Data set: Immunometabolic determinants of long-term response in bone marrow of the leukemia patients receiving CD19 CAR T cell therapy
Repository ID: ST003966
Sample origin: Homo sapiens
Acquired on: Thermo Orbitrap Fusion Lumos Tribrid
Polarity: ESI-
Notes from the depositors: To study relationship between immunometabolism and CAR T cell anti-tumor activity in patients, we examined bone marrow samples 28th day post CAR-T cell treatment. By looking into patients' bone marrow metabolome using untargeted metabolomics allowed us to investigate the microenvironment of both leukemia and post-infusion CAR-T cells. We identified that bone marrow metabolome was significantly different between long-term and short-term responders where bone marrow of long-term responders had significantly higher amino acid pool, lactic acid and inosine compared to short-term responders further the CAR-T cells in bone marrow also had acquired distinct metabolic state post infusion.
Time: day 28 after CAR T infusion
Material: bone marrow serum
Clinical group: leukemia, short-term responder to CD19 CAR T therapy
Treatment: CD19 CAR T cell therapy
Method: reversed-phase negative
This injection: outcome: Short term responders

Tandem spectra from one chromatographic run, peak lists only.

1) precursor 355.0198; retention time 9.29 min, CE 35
92.9952(27%)
154.9919(20%)
178.9918(19%)
190.9917(73%)
204.9883(23%)
210.9978(100%)
228.9884(32%)
231.0040(72%)
251.0102(22%)
266.9853(30%)

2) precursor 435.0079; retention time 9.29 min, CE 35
68.9953(48%)
92.9952(64%)
112.9849(69%)
152.9953(100%)
170.9866(42%)
238.9927(44%)
240.9884(78%)
268.9832(60%)
290.9853(71%)
306.9808(45%)

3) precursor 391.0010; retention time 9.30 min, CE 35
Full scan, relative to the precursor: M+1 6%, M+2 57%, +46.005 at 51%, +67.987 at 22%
68.9953(46%)
92.9952(49%)
116.9951(44%)
128.9960(43%)
170.9866(53%)
174.9552(61%)
216.9883(92%)
244.9834(46%)
266.9852(100%)
302.9850(43%)

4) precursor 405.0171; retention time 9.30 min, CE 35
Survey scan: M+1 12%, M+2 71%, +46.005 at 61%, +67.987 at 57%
92.9951(16%)
112.9850(21%)
152.9962(14%)
182.9866(15%)
228.9886(23%)
240.9884(100%)
256.9834(16%)
260.9945(56%)
278.9857(14%)
281.0006(45%)

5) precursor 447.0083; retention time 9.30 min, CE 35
68.9953(65%)
112.9849(81%)
234.9980(84%)
250.9925(67%)
252.9886(55%)
255.0041(61%)
262.9923(88%)
282.9985(100%)
290.9850(83%)
303.0052(74%)

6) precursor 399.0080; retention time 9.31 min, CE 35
104.9284(100%)
112.9850(54%)
116.9952(56%)
178.9917(73%)
210.9975(64%)
214.9919(69%)
234.9979(73%)
255.0040(81%)
290.9853(93%)
318.9799(82%)

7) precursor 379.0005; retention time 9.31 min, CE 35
68.9953(65%)
112.9849(73%)
178.9918(58%)
215.0115(50%)
234.9978(51%)
250.9929(59%)
252.9883(69%)
290.9853(100%)
311.1675(96%)
318.9802(78%)

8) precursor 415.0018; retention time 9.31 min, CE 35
112.9849(57%)
178.9920(57%)
202.9917(58%)
222.9978(57%)
238.9925(45%)
240.9883(56%)
250.9925(100%)
268.9832(51%)
270.9984(82%)
290.9852(52%)

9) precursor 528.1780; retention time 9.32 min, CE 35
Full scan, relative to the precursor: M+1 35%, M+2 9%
68.9954(35%)
94.9944(38%)
112.9849(55%)
146.0606(25%)
160.0634(39%)
203.0815(100%)
266.0809(53%)
280.0837(47%)
344.9951(26%)
528.1764(78%)

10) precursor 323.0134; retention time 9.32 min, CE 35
78.9586(100%)
92.9952(41%)
96.9691(60%)
146.9605(42%)
174.9552(24%)
178.9918(78%)
198.9979(73%)
216.9884(39%)
219.0043(35%)
282.9796(24%)

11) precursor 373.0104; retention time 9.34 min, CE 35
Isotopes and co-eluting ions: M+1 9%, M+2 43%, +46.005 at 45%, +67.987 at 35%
68.9953(15%)
83.9304(17%)
108.9901(15%)
178.9921(17%)
216.9887(23%)
228.9887(100%)
248.9951(63%)
264.9888(14%)
266.9856(27%)
269.0011(23%)

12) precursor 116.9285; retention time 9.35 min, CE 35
99.9252(100%)
116.9279(60%)

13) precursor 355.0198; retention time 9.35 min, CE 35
92.9952(22%)
116.9951(20%)
154.9917(21%)
190.9917(84%)
204.9885(22%)
210.9978(100%)
228.9883(29%)
231.0040(77%)
251.0102(22%)
266.9850(29%)

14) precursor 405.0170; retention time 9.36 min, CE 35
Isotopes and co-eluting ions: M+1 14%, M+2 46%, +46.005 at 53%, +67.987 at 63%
68.9953(16%)
92.9953(20%)
116.9951(20%)
146.9867(15%)
228.9886(15%)
240.9884(100%)
260.9944(65%)
276.9885(15%)
278.9850(24%)
281.0007(34%)

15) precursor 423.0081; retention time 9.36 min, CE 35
68.9953(33%)
92.9952(36%)
112.9850(37%)
175.8610(34%)
228.9882(33%)
256.9832(48%)
266.9850(38%)
278.9849(100%)
298.9918(37%)
314.9853(37%)

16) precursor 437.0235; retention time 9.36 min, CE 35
68.9952(30%)
112.9849(34%)
216.9885(35%)
240.9885(42%)
252.9886(85%)
266.9853(32%)
272.9946(100%)
290.9850(47%)
293.0010(43%)
391.2838(80%)

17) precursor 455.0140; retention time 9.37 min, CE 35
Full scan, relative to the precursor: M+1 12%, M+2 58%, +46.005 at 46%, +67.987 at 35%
68.9953(57%)
92.9952(49%)
112.9849(76%)
152.9956(42%)
170.9868(55%)
216.9891(40%)
240.9885(47%)
268.9830(44%)
290.9855(100%)
310.9921(40%)

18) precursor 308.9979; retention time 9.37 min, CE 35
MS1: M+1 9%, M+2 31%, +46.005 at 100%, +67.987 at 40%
68.9954(10%)
92.9951(15%)
116.9952(9%)
154.9919(15%)
202.9919(8%)
204.9883(100%)
224.9945(22%)
228.9891(9%)
240.9887(15%)
248.9952(8%)

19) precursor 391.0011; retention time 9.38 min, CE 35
92.9951(46%)
112.9850(31%)
116.9951(45%)
146.9603(34%)
174.9552(36%)
178.9923(36%)
216.9884(86%)
264.9889(36%)
266.9855(100%)
302.9860(30%)

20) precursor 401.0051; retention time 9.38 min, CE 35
92.9952(53%)
108.9900(47%)
116.9952(49%)
178.9917(52%)
216.9883(58%)
217.0073(69%)
228.9884(100%)
237.0138(74%)
252.9889(58%)
256.9833(93%)

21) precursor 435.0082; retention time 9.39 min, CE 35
68.9953(48%)
112.9849(57%)
152.9952(100%)
170.9865(48%)
238.9930(38%)
240.9882(59%)
268.9834(46%)
290.9855(62%)
306.9797(38%)
310.9917(36%)

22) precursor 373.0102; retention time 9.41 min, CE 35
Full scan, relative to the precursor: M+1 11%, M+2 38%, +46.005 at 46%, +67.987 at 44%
83.9304(17%)
108.9901(15%)
178.9921(19%)
192.9889(16%)
216.9889(20%)
228.9888(100%)
248.9952(70%)
264.9892(13%)
266.9858(33%)
269.0015(34%)

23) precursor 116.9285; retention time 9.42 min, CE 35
99.9252(100%)
116.9278(60%)

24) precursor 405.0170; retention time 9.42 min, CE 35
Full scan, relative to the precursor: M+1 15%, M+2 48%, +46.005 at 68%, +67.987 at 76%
108.9900(16%)
116.9952(15%)
240.9884(100%)
254.9847(13%)
260.9945(60%)
276.9884(15%)
278.9850(26%)
281.0006(38%)
304.9841(19%)
324.9899(19%)

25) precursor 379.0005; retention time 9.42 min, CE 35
68.9953(49%)
108.9900(41%)
112.9850(56%)
178.9918(32%)
252.9884(38%)
290.9851(100%)
298.9939(33%)
311.1676(32%)
318.9802(62%)
338.9865(36%)

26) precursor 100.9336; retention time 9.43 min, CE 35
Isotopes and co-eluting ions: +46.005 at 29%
41.0029(2%)
57.0341(8%)
76.9135(2%)
83.9304(68%)
100.9330(100%)

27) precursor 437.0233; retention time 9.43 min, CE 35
112.9849(45%)
146.9869(35%)
216.9885(33%)
252.9887(87%)
266.9855(32%)
272.9945(100%)
288.9895(29%)
290.9854(67%)
293.0010(58%)
391.2842(62%)

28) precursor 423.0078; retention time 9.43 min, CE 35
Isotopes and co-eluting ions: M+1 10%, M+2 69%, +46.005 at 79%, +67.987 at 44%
68.9953(26%)
92.9951(29%)
112.9849(36%)
170.9865(29%)
228.9885(29%)
266.9854(38%)
278.9850(100%)
298.9914(46%)
314.9854(31%)
342.9799(30%)

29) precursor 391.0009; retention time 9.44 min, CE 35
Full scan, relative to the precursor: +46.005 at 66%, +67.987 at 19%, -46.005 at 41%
92.9952(30%)
116.9951(24%)
146.9603(23%)
174.9552(39%)
216.9884(79%)
228.8607(25%)
255.8377(24%)
266.9852(100%)
286.9918(38%)
330.9796(26%)

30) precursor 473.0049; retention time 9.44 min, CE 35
68.9953(56%)
92.9951(50%)
112.9849(100%)
146.9866(53%)
152.9955(57%)
170.9866(69%)
228.9884(48%)
240.9886(48%)
264.9888(49%)
328.9827(53%)
